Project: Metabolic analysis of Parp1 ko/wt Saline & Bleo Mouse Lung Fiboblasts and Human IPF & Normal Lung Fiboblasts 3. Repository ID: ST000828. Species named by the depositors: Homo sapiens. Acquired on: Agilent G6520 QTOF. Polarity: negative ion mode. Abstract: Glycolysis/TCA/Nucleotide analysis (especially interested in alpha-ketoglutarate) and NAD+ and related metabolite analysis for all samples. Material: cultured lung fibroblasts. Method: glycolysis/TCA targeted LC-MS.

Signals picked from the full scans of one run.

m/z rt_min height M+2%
959.988 21.55 2.3e3 -
504.941 21.73 2.3e3 -
482.959 21.75 3.0e4 5
520.914 21.75 8.5e3 -
558.870 21.75 2.3e3 -
542.899 21.75 1.8e3 -
402.993 21.77 7.4e3 5
527.968 21.88 6.0e3 9
306.075 21.88 2.8e3 -
543.941 21.90 2.5e4 -
174.952 21.92 1.9e3 -
505.987 21.93 1.0e5 4
426.020 21.93 1.8e4 -
194.906 21.93 2.3e3 -
581.900 21.95 4.4e3 20
565.930 21.95 2.8e3 -
545.942 21.95 2.6e3 -
330.916 22.15 1.7e3 -
249.036 22.33 1.9e3 -
543.957 22.72 1.8e3 -
521.981 22.77 1.6e4 5
559.937 22.77 4.5e3 14
442.014 22.78 4.4e3 -
336.897 22.82 1.8e3 -
174.956 22.85 2.4e3 -
807.989 22.95 1.8e3 -
1031.014 23.07 1.7e3 -
330.915 23.25 1.9e3 -
330.918 23.33 2.1e3 -
232.924 24.25 6.9e3 -
174.955 24.30 2.6e3 -
330.916 24.50 2.4e3 -
1062.017 24.65 3.3e3 -
312.907 24.83 2.2e3 -
258.920 24.85 4.3e3 -
136.936 25.22 3.1e3 -
881.023 25.28 3.4e3 -
336.897 25.28 2.4e3 -
173.957 25.37 2.9e3 -
286.911 25.43 3.3e3 -
880.020 25.55 1.7e4 -
706.992 25.55 2.3e3 -
330.919 25.55 2.0e3 -
1042.040 25.55 1.8e3 -
312.907 25.58 2.3e3 -
330.916 25.82 2.3e3 -
706.994 25.85 1.9e3 -
959.989 25.87 1.9e3 -
288.908 25.90 1.8e3 -
174.955 26.07 2.6e3 -
210.929 26.13 4.2e3 -
208.934 26.20 8.9e3 -
155.946 26.67 1.8e3 -
261.056 26.70 1.7e3 -
172.957 26.77 2.3e4 -
249.038 26.81 1.9e3 -
154.946 26.83 1.2e4 -
174.958 27.01 1.9e3 -
311.167 27.20 4.3e3 -
255.232 27.21 3.1e4 -
241.217 27.23 2.2e3 -
235.180 27.25 2.4e3 -
293.178 27.30 2.4e3 -
261.055 27.53 1.9e3 -
210.930 27.63 3.2e3 -
157.122 27.73 1.7e3 -
285.099 27.76 1.9e3 -
232.924 27.95 3.7e3 -
258.919 27.95 1.8e3 -
249.035 28.00 3.2e3 -
285.098 28.45 2.0e3 -
286.911 28.58 2.2e3 -
241.216 28.85 2.0e3 -
293.177 28.88 1.9e3 -
258.920 29.06 1.6e3 -
984.001 29.31 1.9e3 -
151.055 29.31 1.8e3 -
151.053 29.46 1.8e3 -
171.138 29.55 1.7e3 -
249.034 29.73 3.9e3 -
241.216 30.15 2.3e3 -
194.906 30.40 1.7e3 -
1040.038 30.60 7.4e4 4
151.053 30.60 4.0e3 -
227.200 30.61 1.8e3 -
1176.235 30.61 1.8e3 -
728.995 30.61 1.7e3 -
210.933 31.18 2.1e3 -
281.248 31.71 1.7e3 -
193.053 32.36 2.1e3 -
171.137 32.91 1.7e3 -
241.216 33.13 1.9e3 -
227.199 33.33 1.7e3 -
210.932 33.45 1.7e3 -
193.053 33.70 2.2e3 -
171.137 33.81 1.9e3 -
241.216 33.85 1.9e3 -
281.247 34.08 1.7e3 -
728.994 34.16 2.0e3 -
